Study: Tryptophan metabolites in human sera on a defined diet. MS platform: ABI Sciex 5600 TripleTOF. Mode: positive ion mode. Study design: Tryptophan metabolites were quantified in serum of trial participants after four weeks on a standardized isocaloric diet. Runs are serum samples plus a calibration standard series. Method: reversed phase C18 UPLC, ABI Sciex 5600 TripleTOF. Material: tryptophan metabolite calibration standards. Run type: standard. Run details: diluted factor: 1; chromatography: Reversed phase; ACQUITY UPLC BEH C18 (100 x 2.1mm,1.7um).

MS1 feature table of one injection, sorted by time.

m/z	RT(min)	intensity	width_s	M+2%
221.143	4.53	9.6e1	14	-
278.941	4.53	8.1e1	16	-
201.097	4.53	7.2e1	21	-
207.163	4.53	5.8e1	21	-
147.060	4.53	3.7e1	21	-
156.118	4.56	1.1e2	25	-
355.118	4.56	6.2e1	14	-
245.911	4.60	2.2e2	28	-
465.507	4.60	2.0e2	16	-
224.099	4.60	1.5e2	16	-
143.048	4.60	1.2e2	25	-
151.128	4.60	1.2e2	28	-
235.200	4.60	1.2e2	28	-
210.958	4.60	1.1e2	16	-
279.192	4.60	1.1e2	25	-
140.975	4.60	1.0e2	18	-
217.028	4.60	1.0e2	55	-
111.127	4.60	1.0e2	34	-
327.117	4.60	9.9e1	14	-
199.123	4.60	9.8e1	23	-
118.972	4.60	9.8e1	9	-
148.991	4.60	9.2e1	34	-
153.144	4.60	9.0e1	18	-
120.092	4.60	8.9e1	16	-
178.142	4.60	8.6e1	51	-
181.144	4.60	8.6e1	16	-
270.310	4.60	8.1e1	30	-
122.093	4.60	8.0e1	16	-
133.041	4.60	7.0e1	46	-
129.968	4.60	6.6e1	18	-
257.279	4.60	6.5e1	39	-
105.080	4.60	5.3e1	16	-
165.080	4.64	1.1e2	25	-
181.953	4.64	1.1e2	23	-
214.921	4.64	1.1e2	25	-
197.932	4.64	1.0e2	21	-
137.076	4.64	9.2e1	39	-
55.015	4.64	9.1e1	16	-
127.984	4.64	8.5e1	32	-
111.054	4.64	8.4e1	16	-
119.967	4.64	7.6e1	53	-
197.117	4.64	7.1e1	21	-
280.130	4.64	7.1e1	18	-
86.103	4.64	6.7e1	39	-
239.193	4.64	5.3e1	18	-
77.946	4.64	4.9e1	34	-
175.059	4.64	4.9e1	44	-
110.070	4.68	2.2e2	21	-
151.938	4.68	1.9e2	14	-
166.104	4.68	1.9e2	14	-
125.977	4.68	1.7e2	28	-
215.996	4.68	1.5e2	25	-
115.951	4.68	1.4e2	21	-
139.053	4.68	1.4e2	25	-
132.976	4.68	1.3e2	23	-
138.001	4.68	1.3e2	23	-
176.996	4.68	1.2e2	21	-
185.947	4.68	1.2e2	25	-
153.108	4.68	1.2e2	21	-
245.884	4.68	1.1e2	25	-
105.964	4.68	1.1e2	16	-
129.985	4.68	9.7e1	25	-
213.913	4.68	7.9e1	28	-
93.077	4.68	7.5e1	18	-
213.947	4.68	7.4e1	30	-
130.571	4.68	7.1e1	23	-
135.939	4.68	6.3e1	32	-
107.094	4.68	6.1e1	44	-
160.985	4.68	5.5e1	21	-
190.129	4.68	4.3e1	21	-
59.052	4.72	1.6e2	37	-
70.997	4.72	1.4e2	16	-
64.002	4.72	1.4e2	23	-
103.965	4.72	1.0e2	30	-
184.982	4.72	6.3e1	25	-
125.072	4.72	6.0e1	23	-
206.046	4.72	5.2e1	25	-
53.942	4.72	5.1e1	18	-
69.939	4.72	4.1e1	46	-
101.973	4.76	2.2e2	23	-
172.117	4.76	1.9e2	18	-
165.109	4.76	1.5e2	25	-
218.131	4.76	1.4e2	28	-
195.969	4.76	1.2e2	23	-
102.964	4.76	1.1e2	21	-
192.968	4.76	1.1e2	18	-
125.119	4.76	1.1e2	16	-
96.052	4.76	1.0e2	37	-
108.971	4.76	9.0e1	30	-
300.180	4.76	8.9e1	23	-
381.329	4.76	8.4e1	18	-
139.977	4.76	8.2e1	30	-
197.983	4.76	8.1e1	37	-
179.007	4.76	8.1e1	30	-
223.089	4.76	7.8e1	21	-
160.113	4.76	7.6e1	18	-
127.088	4.76	6.8e1	28	-
255.263	4.76	6.0e1	23	-
147.058	4.76	4.2e1	21	-
84.003	4.79	1.9e2	30	-
213.135	4.79	1.6e2	37	-
61.011	4.79	1.5e2	25	-
153.071	4.79	1.2e2	28	-
183.122	4.79	8.7e1	57	-
211.131	4.79	8.3e1	25	-
245.164	4.79	7.2e1	16	-
234.893	4.79	6.8e1	32	-
57.938	4.79	6.6e1	44	-
82.020	4.79	6.1e1	57	-
87.051	4.79	5.4e1	16	-
130.020	4.79	5.2e1	25	-
129.067	4.83	2.4e2	9	-
118.948	4.83	2.3e2	25	-
104.016	4.83	2.0e2	9	-
85.948	4.83	1.9e2	18	-
109.085	4.83	1.9e2	18	-
104.966	4.83	1.9e2	18	-
91.513	4.83	1.8e2	9	-
159.131	4.83	1.7e2	14	-
121.111	4.83	1.6e2	14	-
200.097	4.83	1.6e2	18	-
123.094	4.83	1.5e2	23	-
114.065	4.83	1.5e2	16	-
157.100	4.83	1.4e2	12	-
104.080	4.83	1.4e2	28	-
207.973	4.83	1.3e2	37	-
146.947	4.83	1.3e2	34	-
158.018	4.83	1.2e2	21	-
150.040	4.83	1.1e2	30	-
145.050	4.83	1.1e2	23	-
237.967	4.83	1.1e2	48	-
148.948	4.83	8.4e1	23	-
135.128	4.83	8.0e1	28	-
109.037	4.83	7.2e1	30	-
88.083	4.83	6.5e1	34	-
209.967	4.91	1.2e2	30	-
229.244	4.91	7.0e1	55	-
230.919	4.91	6.3e1	23	-
158.098	4.99	7.2e1	23	-
213.171	4.99	7.0e1	9	-
155.125	4.99	6.1e1	18	-
158.170	5.02	1.3e2	44	-
157.111	5.02	1.2e2	11	-
270.313	5.02	1.2e2	30	-
179.126	5.02	1.0e2	30	-
336.169	5.02	9.6e1	25	-
291.898	5.02	6.3e1	11	-
115.086	5.02	4.5e1	16	-
405.088	5.10	1.9e2	16	-
148.054	5.10	1.7e2	14	-
176.990	5.10	1.6e2	12	-
191.955	5.10	1.2e2	30	-
221.140	5.10	1.1e2	28	-
187.978	5.10	1.0e2	48	-
169.117	5.10	4.8e1	14	-
290.891	5.10	4.6e1	21	-
85.001	5.14	1.1e2	62	-
160.981	5.18	1.9e2	7	-
184.904	5.18	1.9e2	32	-
114.065	5.18	1.9e2	18	-
121.112	5.18	1.6e2	41	-
216.152	5.18	1.6e2	16	-
355.155	5.18	1.5e2	16	-
124.053	5.18	1.5e2	14	-
193.106	5.18	1.1e2	16	-
150.092	5.18	1.1e2	14	-
245.909	5.18	1.1e2	9	-
143.094	5.18	1.0e2	41	-
182.102	5.18	9.1e1	23	-
122.093	5.18	9.0e1	12	-
192.156	5.18	7.4e1	18	-
202.128	5.18	6.8e1	37	-
130.572	5.18	5.5e1	25	-
127.051	5.22	1.3e2	30	-
225.284	5.25	1.5e2	60	-
200.095	5.25	1.0e2	25	-
247.923	5.25	9.9e1	21	-
127.973	5.25	8.8e1	25	-
273.201	5.25	8.7e1	16	-
355.116	5.29	1.4e2	21	-
199.192	5.29	1.1e2	14	-
211.166	5.29	8.6e1	14	-
260.917	5.29	8.5e1	32	-
184.981	5.29	7.6e1	23	-
223.158	5.29	6.9e1	28	-
445.177	5.33	1.1e2	18	-
367.344	5.33	9.1e1	14	-
131.999	5.37	9.7e1	9	-
235.124	5.41	1.0e2	53	-
86.103	5.41	7.4e1	69	-
127.986	5.41	5.7e1	32	-
118.975	5.41	5.3e1	21	-
191.958	5.45	1.9e2	37	-
372.147	5.45	1.9e2	37	-
223.933	5.45	1.8e2	48	-
144.080	5.45	1.5e2	14	-
101.949	5.45	1.5e2	41	-
128.082	5.45	1.5e2	9	-
135.056	5.45	1.4e2	16	-
133.943	5.45	1.4e2	23	-
223.090	5.45	1.4e2	37	-
161.113	5.45	1.1e2	16	-
144.936	5.45	9.2e1	23	-
135.940	5.45	7.9e1	32	-
177.183	5.45	7.9e1	34	-
120.090	5.45	7.9e1	12	-
135.093	5.45	4.9e1	14	-
70.996	5.48	1.4e2	16	-
68.998	5.48	1.0e2	74	-
393.348	5.48	1.0e2	44	-
115.097	5.48	9.9e1	16	-
79.005	5.48	9.4e1	16	-
142.101	5.48	7.3e1	30	-
155.988	5.48	6.6e1	14	-
81.023	5.48	5.2e1	14	-
199.117	5.52	2.3e2	11	-
279.127	5.52	2.2e2	87	-
196.933	5.52	2.2e2	12	-
241.912	5.52	2.2e2	16	-
239.266	5.52	2.2e2	21	-
275.921	5.52	2.1e2	48	-
221.177	5.52	2.0e2	28	-
130.098	5.52	2.0e2	14	-
141.084	5.52	2.0e2	16	-
139.125	5.52	2.0e2	14	-
193.143	5.52	2.0e2	32	-
144.116	5.52	1.9e2	23	-
383.342	5.52	1.8e2	37	-
84.051	5.52	1.8e2	23	-
113.118	5.52	1.7e2	14	-
237.971	5.52	1.5e2	18	-
413.323	5.52	1.4e2	16	-
213.947	5.52	1.3e2	32	-
143.949	5.52	1.3e2	23	-
184.117	5.52	1.3e2	12	-
102.963	5.52	1.3e2	129	-
96.053	5.52	1.3e2	16	-
148.950	5.52	1.2e2	23	-
133.042	5.52	1.2e2	39	-
127.968	5.52	1.2e2	18	-
94.073	5.52	1.2e2	41	-
84.952	5.52	1.2e2	28	-
358.244	5.52	1.2e2	14	-
75.049	5.52	1.1e2	25	-
139.088	5.52	1.1e2	28	-
259.918	5.52	1.1e2	16	-
198.102	5.52	1.1e2	16	-
132.015	5.52	1.1e2	67	-
175.057	5.52	1.1e2	16	-
185.137	5.52	1.1e2	18	-
384.346	5.52	1.0e2	21	-
355.152	5.52	9.9e1	25	-
185.944	5.52	9.6e1	16	-
121.075	5.52	9.2e1	64	-
165.109	5.52	9.1e1	12	-
87.932	5.52	8.7e1	30	-
253.940	5.52	8.4e1	11	-
245.109	5.52	8.2e1	23	-
153.069	5.52	8.2e1	25	-
116.081	5.52	7.1e1	16	-
163.129	5.52	5.9e1	85	-
111.127	5.56	1.3e2	14	-
227.163	5.56	9.4e1	12	-
465.505	5.60	1.9e2	14	-
218.892	5.60	1.6e2	64	-
192.087	5.60	1.6e2	14	-
290.895	5.60	1.3e2	16	-
195.143	5.60	1.3e2	28	-
261.159	5.60	1.2e2	25	-
193.939	5.60	1.1e2	44	-
273.200	5.60	1.1e2	14	-
158.098	5.60	1.0e2	18	-
144.976	5.60	9.0e1	25	-
172.114	5.60	9.0e1	16	-
197.983	5.60	8.7e1	14	-
207.972	5.60	8.5e1	18	-
112.086	5.60	8.0e1	57	-
131.943	5.60	7.9e1	30	-
135.129	5.60	6.6e1	23	-
105.944	5.60	6.6e1	16	-
133.114	5.60	6.6e1	34	-
108.971	5.60	6.5e1	23	-
300.182	5.64	1.5e2	21	-
218.133	5.64	8.4e1	28	-
215.914	5.64	8.1e1	16	-
210.961	5.64	7.9e1	23	-
224.096	5.64	7.2e1	21	-
188.078	5.68	1.4e2	14	-
223.119	5.68	1.1e2	25	-
143.002	5.68	1.0e2	21	-
131.130	5.68	7.2e1	23	-
82.020	5.68	6.9e1	80	-
108.054	5.71	6.5e1	25	-
141.997	5.79	1.2e2	51	-
245.886	5.79	9.7e1	23	-
163.092	5.79	9.0e1	53	-
208.154	5.79	8.7e1	7	-
81.076	5.79	8.1e1	83	-
230.127	5.79	7.6e1	16	-
177.073	5.79	7.4e1	18	-
128.083	5.79	7.4e1	21	-
257.278	5.79	7.0e1	25	-
151.089	5.79	6.3e1	25	-
262.890	5.83	2.4e2	21	-
207.197	5.83	6.1e1	18	-
137.977	5.83	4.7e1	18	-
154.983	5.94	1.4e2	9	-
144.997	5.94	7.9e1	25	-
101.068	5.94	5.9e1	16	-
113.044	5.98	7.5e1	62	-
81.023	5.98	5.1e1	21	-
237.195	6.02	2.2e2	9	-
200.098	6.02	1.3e2	11	-
185.006	6.02	1.3e2	74	-
124.052	6.02	1.3e2	21	-
156.118	6.02	1.1e2	28	-
95.057	6.02	8.6e1	25	-
195.196	6.02	6.9e1	21	-
116.081	6.02	6.8e1	57	-
202.130	6.02	6.0e1	18	-
77.946	6.02	5.6e1	23	-
107.058	6.02	5.1e1	23	-
358.247	6.10	2.3e2	32	-
341.135	6.10	2.2e2	21	-
132.078	6.10	1.9e2	51	-
181.105	6.10	1.8e2	28	-
217.029	6.10	1.7e2	11	-
279.192	6.10	1.7e2	14	-
169.110	6.10	1.6e2	28	-
186.005	6.10	1.5e2	37	-
155.018	6.10	1.4e2	39	-
413.317	6.10	1.4e2	16	-
155.122	6.10	1.3e2	34	-
230.918	6.10	1.2e2	28	-
259.923	6.10	1.2e2	9	-
187.978	6.10	1.2e2	18	-
201.030	6.10	1.2e2	23	-
199.132	6.10	1.2e2	21	-
180.085	6.10	9.8e1	21	-
251.158	6.10	8.7e1	11	-
147.059	6.10	7.4e1	25	-
57.938	6.10	5.6e1	30	-
127.125	6.10	5.5e1	25	-
143.120	6.10	5.1e1	23	-
194.139	6.14	2.3e2	25	-
185.135	6.14	1.2e2	16	-
367.348	6.14	1.0e2	23	-
336.170	6.14	5.4e1	18	-
180.998	6.14	4.9e1	14	-
131.130	6.14	4.2e1	14	-
70.946	6.14	3.7e1	18	-
235.196	6.17	2.4e2	74	-
187.080	6.17	2.2e2	34	-
139.126	6.17	2.2e2	23	-
125.977	6.17	2.1e2	34	-
171.097	6.17	1.7e2	16	-
165.082	6.17	1.6e2	28	-
383.349	6.17	1.6e2	9	-
245.886	6.17	1.5e2	16	-
137.076	6.17	1.5e2	34	-
171.167	6.17	1.3e2	28	-
213.136	6.17	1.3e2	30	-
138.996	6.17	1.2e2	21	-
230.128	6.17	1.2e2	14	-
221.142	6.17	1.1e2	18	-
177.182	6.17	1.1e2	28	-
144.972	6.17	1.1e2	34	-
143.048	6.17	1.0e2	51	-
86.067	6.17	9.8e1	28	-
255.261	6.17	9.3e1	16	-
127.987	6.17	9.1e1	14	-
209.140	6.17	8.8e1	23	-
176.992	6.17	8.8e1	39	-
100.120	6.17	8.4e1	28	-
197.934	6.17	8.2e1	23	-
121.076	6.17	8.1e1	18	-
130.571	6.17	6.7e1	18	-
175.057	6.17	5.8e1	14	-
86.948	6.17	5.8e1	14	-
85.036	6.17	4.7e1	28	-
261.159	6.21	1.4e2	34	-
163.957	6.21	1.4e2	16	-
72.086	6.21	6.2e1	30	-
355.113	6.25	1.9e2	11	-
172.035	6.25	1.6e2	9	-
84.051	6.25	1.6e2	44	-
179.126	6.25	1.5e2	16	-
178.141	6.25	1.5e2	21	-
143.096	6.25	1.4e2	11	-
245.105	6.25	1.4e2	21	-
158.098	6.25	1.3e2	14	-
105.080	6.25	1.3e2	9	-
185.944	6.25	1.2e2	11	-
111.055	6.25	1.1e2	44	-
83.056	6.25	1.0e2	18	-
191.126	6.25	1.0e2	44	-
260.967	6.25	9.9e1	14	-
95.981	6.25	7.8e1	25	-
233.128	6.25	7.5e1	14	-
213.947	6.25	7.3e1	14	-
